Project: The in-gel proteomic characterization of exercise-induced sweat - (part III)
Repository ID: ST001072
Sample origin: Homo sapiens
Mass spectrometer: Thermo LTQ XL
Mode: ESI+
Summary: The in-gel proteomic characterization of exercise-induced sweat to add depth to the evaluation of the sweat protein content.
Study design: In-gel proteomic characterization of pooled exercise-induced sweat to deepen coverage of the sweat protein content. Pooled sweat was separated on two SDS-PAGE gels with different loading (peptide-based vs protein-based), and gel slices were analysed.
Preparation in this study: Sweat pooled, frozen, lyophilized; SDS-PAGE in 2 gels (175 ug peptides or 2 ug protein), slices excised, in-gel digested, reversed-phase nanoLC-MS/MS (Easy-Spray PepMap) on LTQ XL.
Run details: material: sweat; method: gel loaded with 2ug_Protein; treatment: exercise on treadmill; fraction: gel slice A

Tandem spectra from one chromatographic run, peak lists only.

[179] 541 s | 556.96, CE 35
* 556.92	4
* 539.73	100
* 538.12	4
* 463.01	6
* 462.18	3
* 443.00	6

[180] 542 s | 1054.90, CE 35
* 1037.80	21
* 1036.87	21
* 978.53	15
* 960.92	100
* 959.87	29
* 958.24	12
* 941.11	26
* 940.30	15
* 898.16	16
* 867.13	12
* 799.00	21
* 795.12	16
* 793.51	25
* 734.94	7

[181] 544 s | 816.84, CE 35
* 798.86	7
* 797.78	5
* 740.66	35
* 722.90	100
* 722.24	19
* 702.98	7
* 701.88	12
* 701.08	6
* 680.84	3
* 629.03	8

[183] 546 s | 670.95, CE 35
* 670.77	5
* 655.05	10
* 653.65	14
* 652.83	84
* 652.08	9
* 650.81	4
* 626.62	4
* 615.05	8
* 594.77	16
* 577.23	40
* 576.60	37
* 574.81	8
* 574.11	10
* 556.89	100
* 555.64	10
* 554.59	4
* 553.09	4
* 539.79	35
* 483.07	6
* 481.75	9
* 428.98	5
* 293.12	4

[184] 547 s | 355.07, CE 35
* 339.09	4
* 284.87	13
* 267.01	100

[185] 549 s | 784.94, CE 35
* 785.09	20
* 767.89	26
* 767.09	69
* 766.13	100
* 757.82	11
* 748.16	30
* 712.78	14
* 708.92	47
* 691.03	56
* 690.37	98
* 687.41	27
* 672.08	19
* 670.92	86
* 669.81	41
* 668.91	27
* 657.02	10
* 653.08	21
* 647.61	13
* 627.14	10
* 623.25	9
* 577.13	21
* 557.31	14

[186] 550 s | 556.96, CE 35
* 539.74	100
* 462.87	6
* 462.01	4
* 442.55	4

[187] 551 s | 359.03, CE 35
* 343.10	3
* 340.95	100
* 327.15	8
* 287.85	3
* 286.85	6
* 271.10	11
* 270.10	33
* 269.11	25
* 268.00	12
* 266.86	3
* 264.92	7

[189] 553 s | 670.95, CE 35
* 652.94	73
* 651.98	16
* 647.50	6
* 600.27	4
* 594.65	9
* 582.92	5
* 576.98	100
* 576.09	41
* 574.65	8
* 568.66	4
* 563.03	7
* 557.51	14
* 556.87	69
* 556.10	33
* 555.13	5
* 539.82	55
* 499.73	4
* 492.96	4
* 487.89	6
* 356.52	5
* 329.07	7
* 327.76	4

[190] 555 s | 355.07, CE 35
* 339.18	4
* 284.96	15
* 266.99	100

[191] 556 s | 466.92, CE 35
* 451.78	4
* 450.94	100
* 444.74	3
* 426.91	11
* 375.13	18
* 355.11	10

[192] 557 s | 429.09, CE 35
* 410.75	5
* 358.65	9
* 352.86	3
* 340.98	100
* 334.97	21
* 318.98	4
* 315.11	3
* 293.01	9
